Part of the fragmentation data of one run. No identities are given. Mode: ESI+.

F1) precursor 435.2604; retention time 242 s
121.074 | 5
124.084 | 6
167.067 | 8
168.038 | 5
177.090 | 4
178.119 | 5
183.058 | 5
195.114 | 4
209.075 | 8
219.063 | 5
237.121 | 5
307.141 | 4
333.150 | 4
335.176 | 6
367.174 | 5
377.218 | 5
385.123 | 5
418.274 | 5
419.292 | 4
433.208 | 9
433.243 | 16
435.263 | 100

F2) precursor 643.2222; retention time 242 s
125.046 | 15
167.068 | 35
173.067 | 15
181.035 | 23
181.057 | 22
191.070 | 34
205.051 | 21
225.077 | 17
233.091 | 16
234.099 | 15
273.168 | 18
282.044 | 14
296.143 | 16
303.039 | 19
314.083 | 19
337.063 | 20
385.145 | 15
387.146 | 44
403.189 | 25
417.057 | 16
417.159 | 100
418.147 | 28

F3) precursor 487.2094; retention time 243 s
125.101 | 5
137.063 | 5
143.108 | 4
151.108 | 5
159.079 | 8
177.056 | 5
178.061 | 9
194.143 | 4
226.087 | 6
245.082 | 5
249.138 | 5
251.124 | 11
255.138 | 4
261.106 | 41
262.119 | 7
325.142 | 100
326.149 | 18
358.148 | 6
433.261 | 5
453.259 | 4
485.272 | 4

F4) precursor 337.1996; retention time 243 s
85.063 | 57
105.040 | 44
107.082 | 35
127.074 | 83
153.099 | 57
165.123 | 36
173.122 | 40
176.115 | 35
221.106 | 51
245.119 | 38
254.145 | 40
255.171 | 47
275.163 | 51
276.151 | 39
277.130 | 33
292.191 | 48
301.143 | 46
304.162 | 34
311.059 | 35
317.164 | 43
319.192 | 33
335.197 | 100

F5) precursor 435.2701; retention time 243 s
93.070 | 4
151.118 | 4
165.091 | 5
167.071 | 4
193.091 | 5
195.083 | 4
209.079 | 6
227.142 | 6
229.089 | 4
234.094 | 4
245.131 | 6
249.150 | 3
275.197 | 4
279.143 | 4
308.062 | 4
319.146 | 3
359.177 | 4
377.218 | 4
417.238 | 6
419.274 | 6
433.246 | 13
435.264 | 100

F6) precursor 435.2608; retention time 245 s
165.054 | 44
167.078 | 50
176.989 | 38
181.130 | 56
183.112 | 55
211.119 | 36
217.079 | 41
233.102 | 37
235.142 | 40
241.088 | 42
256.140 | 35
261.103 | 54
291.183 | 46
319.154 | 42
341.159 | 39
377.218 | 48
417.211 | 35
417.270 | 36
419.278 | 35
433.203 | 83
433.246 | 100
433.285 | 60

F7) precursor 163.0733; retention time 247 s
102.047 | 8
105.022 | 37
105.040 | 100

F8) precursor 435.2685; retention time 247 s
121.074 | 4
133.066 | 4
177.047 | 4
189.106 | 5
191.140 | 4
199.070 | 4
209.086 | 6
225.070 | 3
261.109 | 9
268.161 | 4
319.145 | 8
336.203 | 3
369.234 | 5
377.237 | 4
379.199 | 4
381.224 | 4
401.222 | 6
417.266 | 6
433.217 | 8
433.231 | 8
433.265 | 7
435.274 | 100

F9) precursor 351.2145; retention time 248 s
95.090 | 8
99.041 | 7
109.060 | 8
125.093 | 18
147.113 | 8
150.123 | 10
169.117 | 14
176.116 | 12
177.086 | 9
183.110 | 7
190.098 | 11
201.095 | 8
209.122 | 7
239.175 | 10
257.159 | 8
314.175 | 10
317.248 | 10
319.176 | 11
331.175 | 8
333.185 | 9
335.200 | 8
349.193 | 100

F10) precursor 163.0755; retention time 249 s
105.034 | 52
131.053 | 7
163.077 | 100

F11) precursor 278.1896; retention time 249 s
91.061 | 32
105.071 | 21
117.061 | 17
135.121 | 19
149.129 | 23
155.098 | 29
162.141 | 20
180.094 | 17
181.117 | 18
187.138 | 20
189.138 | 21
191.086 | 100
194.124 | 17
201.170 | 31
204.080 | 26
205.111 | 23
207.132 | 19
218.134 | 17
221.173 | 28
233.125 | 59
242.077 | 18
259.193 | 18

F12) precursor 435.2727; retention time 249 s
137.098 | 28
163.068 | 50
167.071 | 30
167.093 | 36
170.125 | 27
180.008 | 33
181.034 | 25
183.085 | 28
199.126 | 28
207.057 | 32
209.068 | 39
209.109 | 31
213.149 | 26
235.117 | 27
262.103 | 45
271.181 | 25
323.187 | 28
353.178 | 29
360.243 | 25
419.273 | 29
433.212 | 100
433.261 | 86

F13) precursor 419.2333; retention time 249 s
107.095 | 15
165.098 | 14
167.066 | 42
173.064 | 16
183.043 | 18
184.070 | 18
191.068 | 24
205.054 | 17
205.083 | 16
208.069 | 19
214.151 | 17
216.083 | 20
229.112 | 15
238.132 | 15
245.148 | 15
262.104 | 15
263.166 | 15
303.129 | 15
304.136 | 16
374.228 | 17
417.188 | 24
419.236 | 100

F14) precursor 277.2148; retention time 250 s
95.091 | 43
97.060 | 62
113.098 | 36
133.106 | 54
141.082 | 52
148.122 | 43
161.098 | 45
163.110 | 51
169.123 | 37
175.117 | 38
179.135 | 45
181.123 | 44
191.098 | 66
231.227 | 37
233.123 | 100
234.063 | 43
235.158 | 36
259.184 | 50
259.213 | 78
259.239 | 35
260.195 | 54
261.181 | 50

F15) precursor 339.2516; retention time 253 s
95.081 | 14
101.057 | 14
107.084 | 14
139.067 | 17
147.125 | 16
161.123 | 15
177.137 | 26
187.123 | 20
189.139 | 14
191.170 | 13
193.153 | 13
196.100 | 15
205.118 | 13
219.162 | 14
258.208 | 17
277.221 | 56
279.069 | 15
321.256 | 100
322.232 | 14
337.087 | 22
337.122 | 30
337.209 | 31

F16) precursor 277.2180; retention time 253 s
95.092 | 84
100.040 | 77
105.068 | 55
113.100 | 88
133.097 | 47
133.109 | 53
163.070 | 64
171.123 | 59
175.094 | 69
183.091 | 59
185.137 | 68
188.107 | 20
189.126 | 46
191.086 | 64
209.152 | 45
215.100 | 49
218.112 | 72
233.134 | 78
241.145 | 100
261.180 | 57

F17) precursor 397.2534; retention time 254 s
109.102 | 7
163.042 | 20
175.034 | 32
175.119 | 7
177.042 | 9
181.119 | 9
209.157 | 12
211.131 | 7
212.128 | 7
235.139 | 8
245.118 | 100
246.123 | 18
295.228 | 8
327.089 | 16
362.258 | 7
377.237 | 13
378.283 | 8
379.211 | 8
379.249 | 8
395.149 | 12
395.211 | 14
395.296 | 11

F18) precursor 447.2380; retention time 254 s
127.075 | 56
128.111 | 62
151.070 | 71
151.108 | 51
157.099 | 47
167.065 | 50
169.119 | 62
175.153 | 70
190.116 | 59
211.131 | 51
217.108 | 50
245.133 | 51
307.132 | 48
308.192 | 61
347.185 | 54
350.148 | 65
368.095 | 56
406.208 | 58
429.236 | 52
431.275 | 74
445.220 | 100
445.251 | 98

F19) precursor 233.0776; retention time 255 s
95.085 | 16
127.062 | 21
160.117 | 20
173.049 | 13
233.076 | 100

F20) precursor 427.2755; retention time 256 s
95.090 | 26
108.050 | 24
111.080 | 32
125.085 | 25
127.114 | 28
139.107 | 24
149.084 | 26
153.090 | 34
165.101 | 23
179.098 | 27
183.103 | 27
207.146 | 31
209.123 | 24
244.061 | 28
267.148 | 27
375.248 | 24
393.282 | 24
407.225 | 32
409.250 | 30
425.217 | 100
425.262 | 28
425.293 | 27

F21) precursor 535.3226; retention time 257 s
149.098 | 11
166.055 | 10
177.059 | 10
180.098 | 9
191.098 | 9
205.090 | 15
207.052 | 9
250.097 | 14
251.121 | 11
265.125 | 10
269.138 | 10
319.194 | 10
331.190 | 15
335.179 | 13
353.091 | 9
437.259 | 9
439.227 | 9
501.350 | 10
532.307 | 12
533.277 | 45
533.326 | 43
535.326 | 100

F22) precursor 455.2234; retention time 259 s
143.110 | 56
184.070 | 37
189.052 | 41
189.112 | 48
197.119 | 37
205.086 | 46
207.071 | 37
208.204 | 38
209.111 | 43
235.133 | 48
239.126 | 100
249.156 | 79
253.111 | 39
261.160 | 35
267.119 | 56
269.161 | 38
287.099 | 39
325.179 | 46
421.267 | 72
437.327 | 35
453.255 | 58
453.300 | 85

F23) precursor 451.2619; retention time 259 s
85.059 | 8
97.103 | 7
123.041 | 7
165.086 | 11
167.072 | 8
181.122 | 7
209.114 | 7
223.129 | 17
227.132 | 10
233.071 | 8
239.132 | 11
291.183 | 7
334.175 | 12
351.227 | 10
391.218 | 7
415.228 | 7
415.246 | 10
417.221 | 7
433.246 | 8
449.207 | 14
449.252 | 44
451.257 | 100

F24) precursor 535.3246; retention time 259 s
107.090 | 8
177.049 | 9
179.067 | 8
182.094 | 9
204.070 | 8
208.069 | 12
273.166 | 8
285.179 | 8
297.118 | 10
321.159 | 12
325.118 | 8
337.173 | 9
342.110 | 9
375.367 | 12
393.216 | 9
419.226 | 10
420.245 | 12
436.253 | 11
461.272 | 13
475.268 | 12
533.312 | 29
535.318 | 100

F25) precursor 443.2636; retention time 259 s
75.045 | 66
83.084 | 51
109.064 | 100
125.099 | 89
132.096 | 63
143.110 | 52
155.105 | 39
167.103 | 55
177.049 | 40
183.095 | 47
205.130 | 61
217.163 | 45
227.054 | 45
231.124 | 45
243.166 | 39
251.163 | 58
255.115 | 42
276.077 | 39
343.206 | 48
382.135 | 48
441.238 | 59
441.294 | 46

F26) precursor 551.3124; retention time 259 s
104.072 | 13
133.065 | 14
135.115 | 15
137.062 | 15
179.069 | 16
183.111 | 13
184.074 | 31
200.139 | 15
265.155 | 13
267.156 | 16
277.140 | 12
285.082 | 13
291.145 | 13
321.200 | 15
337.125 | 17
390.228 | 16
409.213 | 17
531.249 | 22
532.331 | 13
534.283 | 13
549.306 | 61
551.313 | 100

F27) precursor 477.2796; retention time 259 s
79.052 | 11
137.098 | 12
161.064 | 10
178.126 | 12
209.144 | 12
215.139 | 12
243.064 | 12
261.111 | 13
267.151 | 12
277.144 | 11
283.196 | 10
289.166 | 11
293.160 | 11
295.183 | 17
309.195 | 10
343.180 | 10
349.154 | 12
363.216 | 11
428.194 | 10
441.235 | 11
475.256 | 47
477.274 | 100

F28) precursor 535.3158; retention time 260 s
137.059 | 14
143.105 | 15
161.056 | 15
205.121 | 15
216.031 | 14
250.147 | 17
250.196 | 17
253.107 | 16
259.165 | 15
309.169 | 16
325.110 | 13
336.180 | 13
348.214 | 12
349.108 | 12
349.215 | 12
395.204 | 14
417.217 | 13
433.305 | 13
517.303 | 15
519.326 | 19
533.300 | 64
535.321 | 100

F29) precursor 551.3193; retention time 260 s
137.097 | 38
143.114 | 36
174.054 | 36
184.064 | 64
185.081 | 40
201.085 | 47
211.143 | 42
239.991 | 38
258.177 | 36
265.145 | 37
267.154 | 47
323.173 | 42
335.173 | 62
349.171 | 42
349.198 | 42
433.228 | 52
493.271 | 39
532.297 | 41
533.279 | 41
548.300 | 36
549.292 | 100
549.355 | 63

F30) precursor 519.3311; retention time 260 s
93.065 | 14
95.093 | 17
97.021 | 16
162.092 | 17
180.098 | 17
219.094 | 18
243.090 | 16
249.134 | 19
283.142 | 14
319.147 | 21
335.210 | 14
379.207 | 13
403.207 | 21
412.276 | 20
435.281 | 14
459.260 | 16
483.332 | 14
485.309 | 14
501.282 | 18
517.225 | 30
517.293 | 37
519.328 | 100

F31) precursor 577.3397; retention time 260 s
95.089 | 20
139.065 | 15
151.073 | 16
153.061 | 17
155.114 | 17
165.128 | 25
221.149 | 20
227.058 | 16
243.120 | 17
250.114 | 21
273.192 | 23
277.170 | 27
317.157 | 19
333.168 | 17
336.231 | 24
463.265 | 16
521.317 | 18
541.294 | 15
541.355 | 15
575.308 | 71
575.344 | 33
577.347 | 100

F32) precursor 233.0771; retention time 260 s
143.028 | 10
215.145 | 5
217.100 | 8
217.144 | 9
233.081 | 100

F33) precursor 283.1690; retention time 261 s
107.049 | 100
108.053 | 9
114.096 | 5
133.063 | 10
147.078 | 7
189.125 | 26
190.138 | 9
264.168 | 4
265.140 | 6

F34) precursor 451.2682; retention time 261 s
143.109 | 11
171.093 | 15
183.107 | 14
191.101 | 11
227.131 | 38
228.142 | 11
245.136 | 33
270.099 | 11
279.154 | 14
289.185 | 11
336.194 | 13
351.221 | 11
355.242 | 12
377.190 | 10
397.232 | 20
415.215 | 26
415.241 | 23
416.222 | 19
417.261 | 13
433.252 | 16
449.257 | 60
451.267 | 100

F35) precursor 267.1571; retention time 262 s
107.083 | 7
109.063 | 8
123.080 | 5
125.125 | 6
149.133 | 4
151.077 | 7
159.117 | 11
176.080 | 6
180.134 | 7
203.180 | 5
207.067 | 4
207.135 | 6
213.121 | 4
225.149 | 6
231.126 | 5
231.140 | 7
233.148 | 6
249.183 | 14
250.193 | 6
267.155 | 100

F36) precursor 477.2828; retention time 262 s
115.032 | 16
153.092 | 14
211.129 | 34
219.134 | 15
220.125 | 15
223.168 | 14
235.165 | 14
245.137 | 15
263.058 | 17
271.149 | 14
275.191 | 14
279.144 | 17
294.173 | 23
309.163 | 26
319.201 | 14
373.208 | 14
383.258 | 15
421.173 | 17
458.245 | 21
459.261 | 14
461.273 | 24
475.271 | 100

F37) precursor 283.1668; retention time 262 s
105.070 | 14
107.053 | 84
127.072 | 14
134.071 | 15
171.116 | 16
175.123 | 19
176.110 | 14
177.169 | 16
179.121 | 13
189.130 | 18
207.145 | 15
208.178 | 21
243.241 | 16
247.170 | 16
247.201 | 16
251.187 | 16
263.240 | 15
265.141 | 31
265.176 | 13
266.262 | 21
279.065 | 14
283.165 | 100

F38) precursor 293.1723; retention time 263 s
93.068 | 19
113.097 | 14
122.104 | 16
123.077 | 15
123.120 | 22
161.128 | 15
165.125 | 23
166.088 | 14
167.097 | 12
173.100 | 12
179.101 | 16
183.109 | 15
211.025 | 14
221.025 | 17
231.133 | 14
232.176 | 16
237.190 | 13
275.206 | 29
277.212 | 20
291.157 | 21
291.202 | 14
293.171 | 100

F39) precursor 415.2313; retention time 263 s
125.101 | 34
133.069 | 28
149.100 | 25
151.113 | 33
167.070 | 100
183.103 | 32
183.133 | 26
188.076 | 28
189.110 | 24
195.071 | 38
209.113 | 24
225.092 | 27
239.094 | 28
250.157 | 25
253.109 | 36
279.156 | 28
377.259 | 30
381.248 | 39
395.273 | 30
396.332 | 31
399.198 | 30
415.228 | 78

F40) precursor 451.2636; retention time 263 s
93.074 | 15
99.045 | 15
99.078 | 12
165.085 | 14
175.111 | 21
183.102 | 28
189.093 | 13
193.116 | 18
223.134 | 14
223.174 | 14
229.116 | 13
229.142 | 12
249.140 | 13
263.161 | 18
275.135 | 15
303.086 | 12
318.151 | 13
335.187 | 17
432.224 | 14
433.288 | 15
435.266 | 13
449.248 | 100

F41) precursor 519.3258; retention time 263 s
154.096 | 7
161.062 | 10
205.910 | 8
217.012 | 10
225.114 | 8
229.168 | 10
234.132 | 8
251.122 | 14
253.160 | 8
258.106 | 8
260.038 | 7
267.139 | 8
317.109 | 8
330.948 | 9
352.154 | 7
405.185 | 9
419.202 | 13
441.186 | 11
457.257 | 7
483.220 | 7
517.312 | 24
519.320 | 100

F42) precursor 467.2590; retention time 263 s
131.085 | 16
159.120 | 14
162.091 | 16
175.132 | 13
177.095 | 16
183.133 | 15
184.103 | 14
188.166 | 15
207.103 | 15
208.068 | 18
244.980 | 17
251.126 | 22
261.146 | 14
264.314 | 18
265.132 | 15
267.152 | 16
275.167 | 15
348.230 | 14
407.245 | 15
446.298 | 16
465.242 | 50
467.262 | 100

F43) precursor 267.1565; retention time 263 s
153.132 | 8
167.104 | 9
180.144 | 9
191.174 | 11
193.135 | 2
198.110 | 7
207.139 | 3
209.124 | 15
222.149 | 7
231.219 | 6
233.155 | 7
249.141 | 11
249.174 | 6
251.233 | 8
265.153 | 8
267.156 | 100

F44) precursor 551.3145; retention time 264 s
143.104 | 20
145.029 | 15
146.069 | 17
167.027 | 14
167.068 | 18
167.106 | 18
233.120 | 16
256.106 | 16
267.167 | 16
279.150 | 17
281.142 | 12
285.083 | 13
319.195 | 12
339.195 | 12
359.137 | 13
404.261 | 12
435.243 | 35
548.369 | 18
549.295 | 65
549.336 | 52
549.384 | 30
551.316 | 100

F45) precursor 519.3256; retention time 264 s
95.087 | 12
121.103 | 16
137.058 | 15
165.128 | 23
172.049 | 14
191.081 | 14
207.151 | 16
217.116 | 13
257.159 | 15
263.110 | 14
265.108 | 15
290.228 | 15
315.155 | 16
357.134 | 14
474.261 | 17
483.278 | 22
501.307 | 18
503.217 | 17
517.232 | 13
517.284 | 30
517.308 | 34
519.319 | 100

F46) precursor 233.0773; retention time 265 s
119.083 | 41
131.970 | 70
137.096 | 100

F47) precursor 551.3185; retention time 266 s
101.059 | 14
127.078 | 17
181.121 | 21
184.072 | 32
233.113 | 14
235.138 | 15
249.145 | 17
290.206 | 26
297.171 | 13
307.159 | 14
314.214 | 14
335.178 | 19
353.239 | 13
359.148 | 13
372.273 | 14
383.269 | 13
519.283 | 18
531.292 | 18
549.262 | 22
549.300 | 89
549.372 | 18
551.317 | 100

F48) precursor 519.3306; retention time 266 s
107.083 | 16
125.091 | 34
145.103 | 24
169.086 | 19
169.120 | 18
209.119 | 16
225.156 | 20
237.076 | 16
279.157 | 20
303.111 | 17
317.208 | 16
350.209 | 18
360.225 | 17
381.270 | 16
435.278 | 15
447.324 | 16
448.108 | 18
501.323 | 26
503.282 | 27
517.263 | 35
517.310 | 50
519.325 | 100

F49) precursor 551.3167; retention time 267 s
162.067 | 11
165.089 | 14
187.076 | 21
207.097 | 10
257.068 | 10
267.159 | 18
293.202 | 15
303.204 | 10
311.159 | 9
321.118 | 10
327.122 | 14
332.160 | 10
335.186 | 18
349.093 | 9
349.195 | 26
349.239 | 11
359.150 | 15
472.267 | 10
533.301 | 11
549.296 | 64
549.373 | 18
551.315 | 100

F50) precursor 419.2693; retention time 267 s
83.044 | 11
104.034 | 12
160.122 | 13
161.061 | 14
167.066 | 19
176.083 | 11
181.052 | 34
191.071 | 11
192.081 | 12
193.068 | 16
219.092 | 13
261.109 | 14
263.086 | 14
267.155 | 11
307.156 | 15
311.203 | 12
399.245 | 17
401.256 | 13
417.150 | 13
417.199 | 19
417.260 | 54
419.274 | 100

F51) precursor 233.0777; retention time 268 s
129.952 | 7
233.075 | 100

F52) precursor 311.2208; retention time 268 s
107.089 | 17
108.087 | 15
121.100 | 16
123.122 | 18
141.087 | 15
143.105 | 20
155.101 | 18
173.090 | 14
176.153 | 15
183.104 | 24
235.002 | 16
247.202 | 15
269.109 | 16
271.062 | 15
271.261 | 32
273.176 | 20
275.192 | 26
291.152 | 15
291.224 | 16
293.206 | 100
294.221 | 21
309.164 | 24

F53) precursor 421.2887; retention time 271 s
165.087 | 5
167.102 | 4
174.110 | 5
177.095 | 7
201.119 | 5
225.147 | 7
235.092 | 5
235.137 | 5
237.157 | 5
318.139 | 5
330.121 | 6
337.190 | 5
361.220 | 10
365.065 | 5
391.181 | 4
401.163 | 5
401.257 | 7
403.279 | 20
419.197 | 6
419.239 | 18
419.276 | 26
421.292 | 100

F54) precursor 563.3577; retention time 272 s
141.087 | 24
209.164 | 25
217.131 | 22
227.136 | 22
229.156 | 22
251.123 | 27
253.167 | 27
290.220 | 25
293.158 | 22
293.180 | 22
307.148 | 35
335.176 | 27
351.205 | 26
365.222 | 22
449.212 | 25
449.264 | 27
505.297 | 27
528.383 | 26
545.310 | 24
545.345 | 23
561.338 | 80
563.355 | 100

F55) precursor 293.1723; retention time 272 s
91.051 | 33
97.065 | 49
99.079 | 30
108.091 | 43
123.038 | 84
133.100 | 30
159.116 | 59
161.058 | 27
164.149 | 45
165.089 | 28
183.097 | 100
189.126 | 66
201.167 | 33
217.153 | 34
235.137 | 52
250.081 | 28
257.185 | 50
267.098 | 34
274.139 | 46
275.197 | 52
276.236 | 29
277.165 | 30

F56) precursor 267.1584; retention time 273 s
109.101 | 75
119.083 | 94
123.109 | 93
125.094 | 100
133.101 | 29
139.101 | 54
175.026 | 72
185.150 | 78
189.125 | 41
199.024 | 51
203.145 | 71
203.175 | 91
208.142 | 76
221.080 | 56
221.150 | 16
249.139 | 72
249.157 | 65
250.140 | 94
251.158 | 81
251.200 | 44
265.149 | 68

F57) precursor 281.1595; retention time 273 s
97.099 | 8
98.111 | 6
101.056 | 13
107.049 | 20
131.089 | 7
133.063 | 13
147.081 | 9
161.098 | 6
163.068 | 13
172.124 | 16
177.118 | 8
179.107 | 7
187.109 | 17
196.054 | 8
197.060 | 10
199.076 | 8
213.089 | 8
239.110 | 17
251.088 | 8
263.153 | 7
279.157 | 11
281.156 | 100

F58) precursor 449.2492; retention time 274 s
105.067 | 14
125.093 | 13
191.109 | 13
193.104 | 18
205.157 | 14
217.078 | 14
239.155 | 14
240.119 | 13
249.105 | 13
251.124 | 22
267.159 | 13
289.157 | 16
331.139 | 14
333.175 | 21
340.227 | 19
351.213 | 27
395.248 | 16
414.245 | 13
433.266 | 16
447.232 | 48
447.273 | 21
449.248 | 100

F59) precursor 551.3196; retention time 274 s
183.103 | 19
185.126 | 15
228.131 | 14
241.145 | 21
249.143 | 16
251.121 | 15
263.163 | 16
281.141 | 19
309.207 | 16
315.207 | 16
335.180 | 36
337.130 | 17
347.190 | 21
349.200 | 18
433.220 | 21
491.291 | 15
515.299 | 24
533.334 | 22
535.318 | 15
549.295 | 100
549.359 | 53
551.312 | 88

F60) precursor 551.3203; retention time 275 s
94.074 | 29
139.112 | 34
149.061 | 24
156.098 | 32
165.126 | 35
192.117 | 26
193.125 | 28
195.098 | 47
199.084 | 28
204.130 | 32
223.093 | 30
229.112 | 27
267.127 | 30
313.150 | 43
349.216 | 50
455.279 | 38
475.283 | 27
517.339 | 25
533.314 | 48
535.317 | 32
549.288 | 50
549.373 | 100

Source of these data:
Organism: Homo sapiens
Mass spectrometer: maXis
Preparation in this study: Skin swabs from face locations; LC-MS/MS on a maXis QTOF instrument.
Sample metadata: material: facial skin swab; treatment: Colgate facial cleanser; time: day 1, 8 hours after first use
Title: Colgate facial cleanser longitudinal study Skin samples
